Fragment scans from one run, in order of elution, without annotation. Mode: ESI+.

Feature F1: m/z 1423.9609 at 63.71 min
ABUNDANT: 573.679, 599.621
LESS ABUNDANT: 1143.953, 875.732, 1161.958
LOW ABUNDANCE: 853.723, 824.650, 1016.114, 1326.402, 1406.241, 1405.283, 735.955, 797.682, 848.792, 656.614, 602.708, 825.709, 1146.040, 851.759, 1090.118, 855.240, 1336.471

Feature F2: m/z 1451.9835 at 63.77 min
ABUNDANT: 600.575, 599.530, 1434.043, 601.672
LESS ABUNDANT: 1017.019, 1017.834, 1170.904, 881.706, 1171.785, 1432.869
LOW ABUNDANCE: 1218.195, 1392.143, 1353.661, 737.659, 936.924, 1269.060, 1352.964, 1168.056, 880.789, 1409.887, 753.606, 853.622

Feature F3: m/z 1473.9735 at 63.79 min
ABUNDANT: 874.681, 875.655, 873.629, 600.664
LESS ABUNDANT: 599.648, 601.643
LOW ABUNDANCE: 856.609, 857.654

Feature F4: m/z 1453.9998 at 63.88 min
ABUNDANT: 600.669, 1436.018, 601.620, 599.642, 1173.099, 1173.901, 855.435, 1018.948, 883.000, 1191.000
LESS ABUNDANT: 1220.100, 603.622, 602.650, 1171.990, 1190.276, 729.541, 1134.729, 1418.326, 1019.922, 1022.785, 1351.519, 1018.142

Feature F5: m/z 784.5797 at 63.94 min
ABUNDANT: 184.007, 392.355
LESS ABUNDANT: 393.390
LOW ABUNDANCE: 766.762, 184.953, 390.296

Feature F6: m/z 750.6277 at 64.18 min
ABUNDANT: 184.073
LESS ABUNDANT: 185.077, 186.078
LOW ABUNDANCE: 750.632, 626.584

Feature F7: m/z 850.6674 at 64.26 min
ABUNDANT: 184.017
LESS ABUNDANT: 709.784, 791.872
LOW ABUNDANCE: 790.907, 184.833

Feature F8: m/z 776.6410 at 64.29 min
ABUNDANT: 184.029
LESS ABUNDANT: 185.017, 652.779
LOW ABUNDANCE: 186.010, 392.361

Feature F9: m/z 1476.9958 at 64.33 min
ABUNDANT: 875.564, 877.586, 876.666, 874.780, 602.742, 601.722, 878.682, 600.608
LESS ABUNDANT: 603.666, 1460.312, 1433.352, 725.522
LOW ABUNDANCE: 599.635, 1051.207, 1225.297, 1243.318, 859.571, 578.245, 1034.244, 596.333, 1459.207, 750.692

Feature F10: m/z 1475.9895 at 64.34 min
ABUNDANT: 875.649, 876.622, 601.663, 874.655, 877.621, 600.613
LESS ABUNDANT: 602.693, 599.747, 873.638
LOW ABUNDANCE: 603.696, 859.741, 857.513, 1458.334, 768.064, 577.303

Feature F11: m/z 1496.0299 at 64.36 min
ABUNDANT: 897.640, 873.659, 599.654
LESS ABUNDANT: 896.654, 895.617, 878.603, 623.667
LOW ABUNDANCE: 877.511, 879.640, 1165.576, 1061.279, 763.679, 921.652, 601.629, 1381.877, 854.962, 799.517, 706.801, 1436.361, 1215.940, 920.776

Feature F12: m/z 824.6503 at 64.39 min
ABUNDANT: 184.046, 765.772, 764.809
LESS ABUNDANT: 683.771
LOW ABUNDANCE: 556.519, 781.777, 641.797

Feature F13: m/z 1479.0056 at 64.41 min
ABUNDANT: 1461.201, 1436.285, 878.495, 880.711, 1044.938, 1268.453
LESS ABUNDANT: 927.667, 879.601, 905.830, 845.352, 749.836, 577.251, 1296.298, 718.712, 733.797, 1245.498, 761.935, 908.438, 735.795, 1008.396
LOW ABUNDANCE: 901.120, 858.691

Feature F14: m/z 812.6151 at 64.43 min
ABUNDANT: 183.989
LESS ABUNDANT: 753.651, 752.650
LOW ABUNDANCE: 794.759, 184.955, 793.794, 629.679, 671.683, 392.396, 393.326, 751.815

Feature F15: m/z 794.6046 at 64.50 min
ABUNDANT: 184.026, 653.723, 735.728
LOW ABUNDANCE: 406.391, 526.482, 184.938, 493.502, 652.710, 495.539, 639.714, 508.515

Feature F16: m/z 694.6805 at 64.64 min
ABUNDANT: 636.647, 618.813, 397.403, 407.442, 589.651, 676.830
LESS ABUNDANT: 393.397, 311.357, 603.696, 677.820, 409.501, 309.342, 421.454
LOW ABUNDANCE: 411.449, 618.165, 675.852, 561.678, 437.481, 658.658, 621.820, 184.208, 263.272

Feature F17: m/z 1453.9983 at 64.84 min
ABUNDANT: 600.603, 601.606, 602.582, 603.681, 599.639
LESS ABUNDANT: 1436.134, 1435.375
LOW ABUNDANCE: 1171.847, 854.908, 794.855, 852.567, 1300.474, 1356.213, 861.676, 1418.057, 1174.580, 882.818, 940.221, 1154.775, 883.934, 1118.659, 1422.225

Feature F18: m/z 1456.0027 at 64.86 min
ABUNDANT: 603.610, 601.680, 600.641, 602.708, 599.621, 857.744, 604.558, 855.573, 1203.873, 1116.374, 1438.218
LESS ABUNDANT: 1060.020, 1412.235, 856.508, 1120.228, 1018.015, 1437.237, 833.419, 1397.315, 1019.761, 1175.330, 828.171

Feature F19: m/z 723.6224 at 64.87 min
ABUNDANT: 705.880, 706.793, 184.080
LESS ABUNDANT: 599.976, 681.451, 184.993, 600.841, 599.231, 665.786, 704.899
LOW ABUNDANCE: 364.285, 623.327, 186.053, 398.344, 687.481, 536.133, 671.894, 358.336, 625.840, 660.647, 663.621, 203.212

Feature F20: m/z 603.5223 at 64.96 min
ABUNDANT: 265.231, 266.229, 320.284, 319.259, 263.197, 264.243, 528.562, 321.286, 322.285
LESS ABUNDANT: 135.015, 163.064, 149.044, 248.218, 247.245, 177.092, 245.203, 246.292, 546.570, 510.569, 175.108, 529.554, 161.132

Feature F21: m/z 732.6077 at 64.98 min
ABUNDANT: 184.033, 411.409, 715.739
LESS ABUNDANT: 287.236, 599.647, 459.465, 714.850
LOW ABUNDANCE: 269.231, 184.970, 392.334, 591.787, 203.184, 627.672, 713.813

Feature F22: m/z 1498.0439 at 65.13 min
ABUNDANT: 899.573, 897.531, 873.533, 875.616, 601.646, 599.608
LESS ABUNDANT: 625.532, 623.562, 898.616, 879.586, 878.589
LOW ABUNDANCE: 896.640, 855.641, 600.670, 877.611, 881.607, 895.498, 1480.190, 602.589, 874.350

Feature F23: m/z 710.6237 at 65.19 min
ABUNDANT: 577.630, 436.474, 412.442, 576.679, 437.447, 411.440, 413.449
LESS ABUNDANT: 435.449, 410.451, 605.680, 693.713, 575.660, 409.414
LOW ABUNDANCE: 604.695, 264.237, 692.757, 263.221

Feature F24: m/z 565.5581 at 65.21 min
ABUNDANT: 309.349, 547.705, 297.310
LESS ABUNDANT: 239.285, 548.474, 155.194, 169.164, 197.132, 127.126, 141.148, 299.297
LOW ABUNDANCE: 113.115, 529.727, 211.260, 507.497, 323.362, 546.714, 267.307, 283.309, 505.523, 193.220, 530.767

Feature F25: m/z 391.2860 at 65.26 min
ABUNDANT: 148.923, 279.151
LESS ABUNDANT: 166.971, 113.011, 261.089, 71.095
LOW ABUNDANCE: 373.390

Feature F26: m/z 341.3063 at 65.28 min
ABUNDANT: 285.332, 323.297, 95.067, 109.103, 299.275
LESS ABUNDANT: 137.084, 97.061, 111.151, 245.187, 281.329
LOW ABUNDANCE: 324.258, 121.099, 85.017, 187.165, 195.157, 207.185, 153.154, 191.171, 125.040, 203.220, 279.275, 205.225

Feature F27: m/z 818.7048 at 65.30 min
ABUNDANT: 184.073
LESS ABUNDANT: 185.077, 186.078
LOW ABUNDANCE: 125.000

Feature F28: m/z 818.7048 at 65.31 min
ABUNDANT: 184.009, 185.018
LESS ABUNDANT: 800.777, 186.000
LOW ABUNDANCE: 759.687

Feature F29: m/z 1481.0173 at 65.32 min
ABUNDANT: 1463.318, 736.618, 898.937
LESS ABUNDANT: 881.490, 880.583, 1444.953, 762.000, 1431.151, 600.735, 879.676, 1246.605, 719.685, 616.590, 551.591
LOW ABUNDANCE: 806.811, 608.721, 1370.044, 1462.494, 1029.599, 917.875

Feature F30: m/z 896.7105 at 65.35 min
ABUNDANT: 861.950, 878.983, 838.785, 879.890, 711.850
LESS ABUNDANT: 837.682, 197.092, 778.904, 878.188, 490.321, 613.775, 184.041, 642.796, 614.859, 713.660
LOW ABUNDANCE: 616.493, 623.747, 599.621, 615.641, 603.529, 611.730, 492.587

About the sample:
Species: Papio anubis
Mass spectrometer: LTQ Orbitrap Velos (Thermo Scientific)
Study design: Study of how moderate maternal nutrient restriction causing intrauterine growth restriction affects fetal baboon cardiac tissue. Lipidomics of fetal heart tissue was done, with fetuses from control-fed or 70% diet-restricted mothers.
Material: fetal cardiac tissue
Project: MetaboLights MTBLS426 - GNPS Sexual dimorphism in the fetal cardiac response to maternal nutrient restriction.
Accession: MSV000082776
